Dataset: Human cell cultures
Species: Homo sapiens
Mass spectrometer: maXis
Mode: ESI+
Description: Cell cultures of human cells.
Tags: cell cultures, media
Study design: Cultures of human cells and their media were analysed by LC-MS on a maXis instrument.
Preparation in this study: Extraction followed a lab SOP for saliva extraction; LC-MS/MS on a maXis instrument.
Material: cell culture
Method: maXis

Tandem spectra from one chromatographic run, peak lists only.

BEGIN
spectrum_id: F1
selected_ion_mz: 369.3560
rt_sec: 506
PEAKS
[369.351, 100%]
[367.169, 17%]
[355.079, 17%]
[313.278, 17%]
[309.170, 19%]
[252.871, 23%]
[215.176, 28%]
[213.995, 23%]
[184.896, 19%]
[178.170, 20%]
[147.120, 23%]
[140.117, 31%]
[125.079, 21%]
[84.082, 21%]
END

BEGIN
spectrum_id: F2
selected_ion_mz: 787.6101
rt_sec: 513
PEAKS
[787.621, 11%]
[785.593, 9%]
[785.517, 3%]
[784.590, 15%]
[783.558, 6%]
[559.522, 3%]
[185.076, 10%]
[184.075, 100%]
[160.954, 3%]
[95.088, 3%]
END

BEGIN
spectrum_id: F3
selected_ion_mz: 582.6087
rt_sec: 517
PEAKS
[538.535, 45%]
[537.547, 100%]
[441.981, 13%]
[431.195, 14%]
[425.147, 14%]
[387.346, 12%]
[325.169, 12%]
[303.806, 13%]
[299.319, 23%]
[293.151, 13%]
[284.259, 13%]
[283.292, 18%]
[282.287, 45%]
[101.059, 17%]
END

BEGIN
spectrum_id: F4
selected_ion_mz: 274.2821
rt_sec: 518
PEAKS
[238.002, 100%]
[233.192, 64%]
[215.130, 70%]
[203.079, 91%]
END

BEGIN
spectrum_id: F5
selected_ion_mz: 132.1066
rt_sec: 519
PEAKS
[115.961, 49%]
[99.514, 44%]
[86.098, 100%]
END

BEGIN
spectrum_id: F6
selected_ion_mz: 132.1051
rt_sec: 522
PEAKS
[132.104, 100%]
[101.012, 17%]
[86.096, 30%]
END

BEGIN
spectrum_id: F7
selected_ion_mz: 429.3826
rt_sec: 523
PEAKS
[395.184, 39%]
[388.805, 38%]
[385.174, 40%]
[363.247, 38%]
[355.191, 42%]
[253.041, 49%]
[215.996, 53%]
[201.133, 100%]
[165.104, 64%]
[163.146, 67%]
[163.108, 38%]
[152.971, 37%]
[144.076, 66%]
[143.086, 42%]
END

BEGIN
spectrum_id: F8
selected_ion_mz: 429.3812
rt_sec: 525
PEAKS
[427.321, 27%]
[341.272, 31%]
[260.209, 33%]
[241.881, 32%]
[219.138, 39%]
[205.124, 48%]
[203.129, 33%]
[190.101, 39%]
[177.131, 29%]
[177.091, 41%]
[176.081, 53%]
[171.016, 38%]
[165.092, 100%]
[95.093, 33%]
END

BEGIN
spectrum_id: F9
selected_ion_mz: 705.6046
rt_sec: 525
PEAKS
[705.594, 65%]
[703.569, 24%]
[615.453, 12%]
[535.386, 11%]
[451.333, 13%]
[373.122, 16%]
[371.103, 10%]
[351.197, 12%]
[341.290, 13%]
[313.288, 12%]
[216.942, 16%]
[185.080, 21%]
[184.072, 100%]
[166.061, 11%]
END

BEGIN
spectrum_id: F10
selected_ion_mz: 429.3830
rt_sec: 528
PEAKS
[427.297, 52%]
[427.221, 74%]
[355.335, 64%]
[354.331, 63%]
[303.235, 52%]
[283.103, 72%]
[261.177, 66%]
[220.142, 51%]
[205.121, 52%]
[190.107, 77%]
[178.102, 62%]
[165.094, 90%]
[163.115, 100%]
[101.073, 55%]
END

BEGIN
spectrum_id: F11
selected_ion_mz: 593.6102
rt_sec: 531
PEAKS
[591.385, 7%]
[577.451, 4%]
[555.345, 6%]
[328.346, 10%]
[327.327, 16%]
[312.325, 6%]
[311.311, 33%]
[310.311, 100%]
[309.326, 16%]
[298.983, 6%]
[282.281, 7%]
[265.164, 4%]
[224.983, 5%]
[137.059, 5%]
END

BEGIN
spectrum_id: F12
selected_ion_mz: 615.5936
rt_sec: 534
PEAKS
[613.550, 63%]
[613.489, 49%]
[613.448, 100%]
[613.331, 69%]
[597.450, 47%]
[583.290, 38%]
[485.392, 43%]
[447.416, 39%]
[421.260, 57%]
[386.340, 44%]
[279.114, 43%]
[233.028, 74%]
[194.018, 51%]
[179.104, 51%]
END
